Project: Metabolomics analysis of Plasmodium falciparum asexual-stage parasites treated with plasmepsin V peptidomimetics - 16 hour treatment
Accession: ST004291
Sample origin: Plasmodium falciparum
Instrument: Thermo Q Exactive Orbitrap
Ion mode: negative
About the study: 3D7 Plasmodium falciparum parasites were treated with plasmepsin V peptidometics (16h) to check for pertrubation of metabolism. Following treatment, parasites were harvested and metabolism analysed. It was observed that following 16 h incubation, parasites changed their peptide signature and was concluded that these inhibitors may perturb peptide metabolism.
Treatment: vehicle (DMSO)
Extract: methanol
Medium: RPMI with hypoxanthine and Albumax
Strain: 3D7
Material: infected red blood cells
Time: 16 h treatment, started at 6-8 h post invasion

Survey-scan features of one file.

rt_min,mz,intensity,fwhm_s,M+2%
5.64,758.781,1.4e5,8,-
5.64,643.798,1.3e5,24,-
5.64,728.561,1.1e5,10,-
5.64,122.983,9.0e4,7,-
5.66,895.368,1.1e5,22,-
5.67,897.708,2.4e5,28,-
5.67,188.962,1.2e5,12,-
5.67,504.858,8.2e4,8,-
5.67,269.928,8.2e4,10,-
5.67,792.245,7.5e4,9,-
5.67,958.658,6.8e4,18,-
5.69,526.832,2.6e5,28,-
5.69,580.314,9.4e4,10,-
5.69,100.973,8.5e4,7,-
5.71,122.958,1.1e5,10,-
5.71,719.765,9.7e4,9,-
5.72,789.407,1.5e5,6,-
5.72,707.770,1.2e5,6,-
5.72,769.772,9.5e4,15,-
5.74,390.378,1.0e5,10,-
5.75,176.976,3.4e5,69,-
5.75,641.824,7.5e4,28,-
5.77,242.948,3.4e5,14,-
5.77,886.728,1.4e5,15,-
5.77,764.572,8.7e4,7,-
5.77,282.940,7.6e4,15,-
5.77,836.545,5.9e4,31,-
5.79,610.825,1.4e5,19,-
5.79,122.977,1.1e5,10,-
5.80,473.859,2.1e5,26,-
5.80,294.938,9.2e4,7,-
5.82,188.970,1.5e5,8,-
5.82,1142.617,1.3e5,6,-
5.82,122.975,8.7e4,8,-
5.83,760.755,1.6e5,5,-
5.83,188.916,1.2e5,10,-
5.83,122.984,1.1e5,6,-
5.83,686.780,8.0e4,4,-
5.83,239.140,6.4e4,21,-
5.83,152.072,6.2e4,10,-
5.85,613.299,1.3e5,7,-
5.85,495.842,1.1e5,13,-
5.85,864.729,8.1e4,6,-
5.85,728.560,7.4e4,18,-
5.87,303.909,1.8e5,19,-
5.87,860.048,1.4e5,10,-
5.87,652.814,1.2e5,11,-
5.88,1003.672,1.3e5,5,-
5.88,811.534,1.2e5,48,-
5.88,817.401,1.1e5,7,-
5.88,666.782,8.3e4,14,-
5.88,832.511,7.2e4,46,-
5.88,164.964,7.1e4,7,-
5.90,789.405,2.0e5,11,-
5.90,294.869,1.0e5,14,-
5.90,898.210,7.0e4,20,-
5.91,895.655,6.4e4,10,-
5.93,508.837,9.4e4,10,-
5.93,845.643,7.5e4,15,-
5.95,844.727,3.0e5,127,-
5.95,590.815,2.9e5,176,-
5.95,188.910,1.6e5,10,-
5.95,136.983,1.3e5,13,-
5.95,188.962,1.2e5,45,-
5.95,122.952,1.0e5,5,-
5.95,100.974,8.5e4,6,-
5.96,705.798,1.2e5,9,-
5.96,788.546,1.0e5,16,-
5.96,580.813,8.8e4,4,-
5.98,696.777,2.1e5,34,-
5.98,144.045,1.4e5,19,-
5.98,188.973,1.1e5,10,-
5.98,812.541,9.1e4,10,-
5.98,441.891,7.1e4,24,-
5.99,122.958,1.5e5,18,-
6.01,228.893,1.2e5,10,-
6.01,206.917,7.2e4,3,-
6.02,138.056,3.3e5,35,-
6.02,663.806,1.7e5,14,-
6.02,633.797,6.8e4,11,-
6.04,560.315,1.4e5,5,-
6.04,730.788,7.2e4,8,-
6.06,431.868,2.3e5,149,-
6.06,873.382,1.5e5,14,-
6.06,228.913,1.1e5,55,-
6.06,420.877,7.9e4,13,-
6.07,908.709,3.3e5,170,-
6.07,158.991,1.9e5,40,-
6.07,188.968,1.7e5,3,-
6.07,758.778,1.2e5,11,-
6.07,100.997,7.9e4,8,-
6.09,368.884,1.8e5,93,-
6.09,537.832,1.8e5,82,-
6.09,188.916,1.1e5,33,-
6.09,736.798,9.4e4,10,-
6.09,864.734,9.3e4,11,-
6.09,958.662,7.0e4,18,-
6.10,601.806,1.7e5,20,-
6.10,767.416,1.5e5,24,-
6.10,674.798,1.4e5,14,-
